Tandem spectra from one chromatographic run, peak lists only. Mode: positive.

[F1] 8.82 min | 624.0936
622.032:999 621.418:238 611.361:222 563.381:293 505.338:382 447.297:422 437.240:209 433.272:227 389.253:500 331.214:175 233.180:217 175.138:316 133.091:212 117.096:646

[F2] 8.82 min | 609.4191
563.374:331 505.337:481 447.295:758 419.263:365 393.211:480 389.254:850 371.238:342 313.204:383 255.161:332 233.179:304 175.137:678 157.127:386 133.092:578 117.096:999

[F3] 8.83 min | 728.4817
728.482:999 621.384:28 563.373:28 563.342:33 505.336:36 505.306:32 447.292:36 447.258:32 389.253:44 313.203:28 233.180:34 175.138:41 117.096:89 117.060:32

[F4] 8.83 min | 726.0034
679.426:284 621.382:369 505.322:312 505.308:320 447.291:395 447.261:477 389.253:379 389.218:386 233.179:508 175.137:719 157.127:396 117.096:999 117.061:290 99.087:312

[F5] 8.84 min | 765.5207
765.518:999 762.493:40 753.493:42 695.454:34 637.416:49 579.377:37 505.339:38 447.298:53 405.248:35 389.254:44 186.128:40 175.137:61 117.096:87 99.086:34

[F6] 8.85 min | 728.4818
728.482:999 679.427:32 563.349:30 505.334:32 505.300:30 447.290:44 447.260:33 389.251:34 389.221:32 233.180:32 175.138:55 157.128:30 157.108:30 117.096:74

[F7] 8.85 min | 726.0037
722.492:379 679.425:429 621.387:325 563.343:414 505.329:377 447.293:363 447.260:394 389.253:419 233.179:470 186.129:356 175.137:651 157.127:380 117.096:999 117.060:399

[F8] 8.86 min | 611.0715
611.069:999 567.338:58 563.379:67 505.335:119 448.298:48 447.296:139 393.212:61 389.252:122 371.241:44 331.213:42 313.204:67 175.137:110 133.091:67 117.097:135

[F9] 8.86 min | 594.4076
592.382:304 581.354:397 563.379:498 505.330:746 447.290:847 407.226:331 389.251:999 349.187:413 331.209:365 313.202:374 175.138:822 133.092:534 117.096:919 89.066:310

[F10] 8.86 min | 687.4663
684.112:396 463.289:306 437.233:275 233.180:391 177.115:530 175.137:719 166.096:308 157.128:438 133.091:669 117.096:999 115.081:525 99.086:440 89.066:480 87.049:441

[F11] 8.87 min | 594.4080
581.349:509 563.380:408 523.315:310 505.332:760 447.291:999 407.225:428 389.254:798 349.186:530 331.211:465 313.198:360 175.138:694 133.091:376 117.097:925 115.081:297

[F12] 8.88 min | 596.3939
596.393:999 581.356:63 564.377:38 563.377:69 523.306:38 505.333:124 447.291:157 407.226:41 389.252:132 349.186:52 331.209:45 313.202:60 175.138:78 117.097:107

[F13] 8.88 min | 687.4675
684.451:380 629.754:367 505.337:402 447.294:325 389.253:450 233.179:340 177.117:383 175.138:853 157.126:387 133.091:849 117.097:999 99.088:310 89.067:363 87.051:348

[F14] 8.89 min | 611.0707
611.069:999 567.337:93 563.383:60 505.337:119 447.292:132 393.212:77 389.254:166 331.212:79 313.200:94 177.117:48 175.138:83 157.127:60 117.096:123 89.065:67

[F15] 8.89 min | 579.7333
563.375:598 537.328:463 505.335:876 447.293:895 389.251:639 371.243:393 331.210:352 313.204:398 233.179:410 175.138:529 133.091:469 117.096:999 115.082:387 87.051:372

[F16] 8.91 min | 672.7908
670.960:750 670.458:999 669.952:136 669.445:219 447.293:45 233.181:56 177.116:65 175.136:79 157.127:49 133.091:75 117.096:94 115.080:53 99.085:48 89.067:67

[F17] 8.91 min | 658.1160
655.092:323 505.332:375 447.290:405 389.253:413 233.176:339 177.116:402 175.137:724 157.126:377 133.091:647 117.097:999 115.082:357 99.086:693 89.065:373 87.050:362

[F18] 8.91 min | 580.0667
563.377:428 505.335:760 448.301:375 447.297:861 421.243:310 396.242:300 389.252:999 371.241:307 367.224:340 331.213:398 313.201:629 175.138:294 133.091:397 117.095:664

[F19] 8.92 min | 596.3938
596.393:999 581.354:80 563.377:68 505.337:118 447.290:141 418.253:55 389.251:166 349.185:55 331.210:56 313.202:65 233.178:73 175.137:72 117.096:65 89.066:57

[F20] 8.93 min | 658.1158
637.414:355 505.335:382 447.293:548 389.250:492 177.117:602 175.137:704 166.094:330 157.126:451 133.090:638 117.096:999 115.081:328 99.087:502 89.066:374 87.050:464

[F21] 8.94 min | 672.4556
670.456:999 669.951:171 669.443:243 669.098:69 621.414:69 583.333:75 563.376:87 505.336:91 447.298:109 389.254:107 175.138:102 133.091:101 117.096:153 99.086:62

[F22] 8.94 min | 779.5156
779.516:999 723.452:39 665.410:34 607.367:40 563.376:38 505.338:38 491.288:32 447.294:44 389.253:40 233.178:38 186.128:36 175.138:47 117.096:81 99.086:36

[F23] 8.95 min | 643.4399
641.439:389 640.422:348 579.369:337 447.298:433 405.244:378 389.257:313 233.179:372 177.115:410 175.137:640 157.129:339 133.091:999 117.097:944 115.082:381 99.085:334

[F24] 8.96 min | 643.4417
640.415:376 621.413:291 593.385:353 505.337:559 447.292:393 389.250:410 233.178:370 177.117:452 175.138:570 157.129:370 133.091:885 117.096:999 115.081:308 89.065:430

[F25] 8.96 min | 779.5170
779.516:999 723.467:32 665.409:33 563.381:37 549.326:32 505.332:35 491.287:37 447.295:46 389.251:46 233.179:43 186.130:44 175.138:58 157.125:38 117.096:83

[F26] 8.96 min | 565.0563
563.381:926 551.339:604 505.336:999 461.295:459 448.302:423 447.294:973 435.257:470 390.258:615 389.254:963 371.241:501 331.207:446 319.173:439 175.138:750 117.097:854

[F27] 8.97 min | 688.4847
679.458:303 621.419:398 563.377:561 506.340:232 505.334:581 447.295:641 389.254:650 331.212:361 313.204:261 233.179:442 175.138:730 157.128:285 117.096:999 115.080:246

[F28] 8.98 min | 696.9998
679.461:405 621.419:428 563.377:576 505.336:742 448.298:287 447.294:850 389.253:661 331.212:298 233.179:400 186.129:284 175.138:696 157.125:281 157.111:321 117.097:999

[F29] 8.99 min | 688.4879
679.460:314 621.416:458 563.377:628 505.334:656 447.295:711 389.252:826 313.200:357 233.179:418 175.138:691 157.128:366 157.108:299 117.096:999 115.080:419 99.087:296

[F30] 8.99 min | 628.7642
625.742:327 625.383:340 563.377:440 505.338:699 447.294:594 389.253:604 233.179:521 177.117:373 175.137:653 157.126:329 133.090:598 117.096:999 115.080:476 99.087:404

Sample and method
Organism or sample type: Mus musculus
MS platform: impact
Treatment: Trypanosoma cruzi infection (CL+Luc)
Time: day 28 post-infection
Infection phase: post
Extract: 50% methanol
Method: LC-MS C18 positive ESI, maXis Impact
Health: Chagas disease (infected)
Latitude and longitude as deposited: 32.84 N, 117.26 W
Material: feces
